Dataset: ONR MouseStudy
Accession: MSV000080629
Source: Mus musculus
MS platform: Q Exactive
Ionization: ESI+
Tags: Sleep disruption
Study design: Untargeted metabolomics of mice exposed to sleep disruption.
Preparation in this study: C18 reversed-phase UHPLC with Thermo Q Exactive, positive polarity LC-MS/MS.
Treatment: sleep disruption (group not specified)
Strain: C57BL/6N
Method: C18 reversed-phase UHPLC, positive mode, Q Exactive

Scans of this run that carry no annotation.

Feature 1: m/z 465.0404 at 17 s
122.925=33
136.940=13
148.940=6
166.951=7
200.983=5
208.961=7
298.993=5
381.080=100
382.083=16
419.035=5

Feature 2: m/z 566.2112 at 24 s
86.097=13
123.044=11
132.102=13
136.076=56
147.044=8
152.057=29
165.055=69
166.059=6
182.081=100
183.085=10

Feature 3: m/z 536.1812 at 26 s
86.096=6
132.102=4
136.062=60
137.046=100
152.057=18
268.104=36
269.109=4

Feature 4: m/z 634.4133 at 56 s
70.065=5
129.102=12
146.060=17
188.071=100
189.074=16
205.097=46
206.100=5
261.054=5
343.391=4
448.138=4

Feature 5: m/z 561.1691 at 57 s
146.060=20
188.071=100
189.074=12
205.097=25
206.101=4

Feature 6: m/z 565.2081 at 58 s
144.081=3
146.060=20
188.071=100
189.074=12
205.097=29
206.101=3

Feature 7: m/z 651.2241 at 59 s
146.060=7
188.071=33
205.097=14
243.043=9
261.054=100
262.057=10
279.065=27
430.109=10
447.134=59
448.137=15

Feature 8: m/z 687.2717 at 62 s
136.062=8
146.060=18
159.092=3
188.071=100
189.074=11
205.097=34

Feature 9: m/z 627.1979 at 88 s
120.081=12
127.039=8
166.086=12
178.054=10
222.044=60
240.054=25
333.075=57
351.086=100
352.092=14
498.155=9

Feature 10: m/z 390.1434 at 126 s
85.028=4
105.033=100
106.037=7
123.044=5
141.018=10
179.070=64
180.074=8
197.081=42
198.084=5
228.063=9

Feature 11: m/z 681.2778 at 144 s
70.065=7
140.071=13
204.066=18
206.081=9
259.107=35
301.118=81
302.121=12
319.129=100
320.132=16
337.139=15

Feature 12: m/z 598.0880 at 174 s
145.029=8
151.039=12
177.055=25
178.058=11
327.017=16
345.028=100
346.032=17
363.039=24
369.028=8
387.039=9

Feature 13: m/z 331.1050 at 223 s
81.034=10
97.028=6
109.028=100
110.032=8
126.055=10
127.039=52
150.055=4
168.066=15
169.050=22
210.076=4

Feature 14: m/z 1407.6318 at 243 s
70.065=7
97.028=7
109.028=100
110.032=5
127.039=21
139.039=7
141.018=5
169.050=32
211.060=5
331.102=8

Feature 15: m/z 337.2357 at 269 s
67.055=8
69.070=8
81.070=8
95.086=4
107.085=8
119.086=4
121.101=4
133.101=4
319.228=15
337.234=100
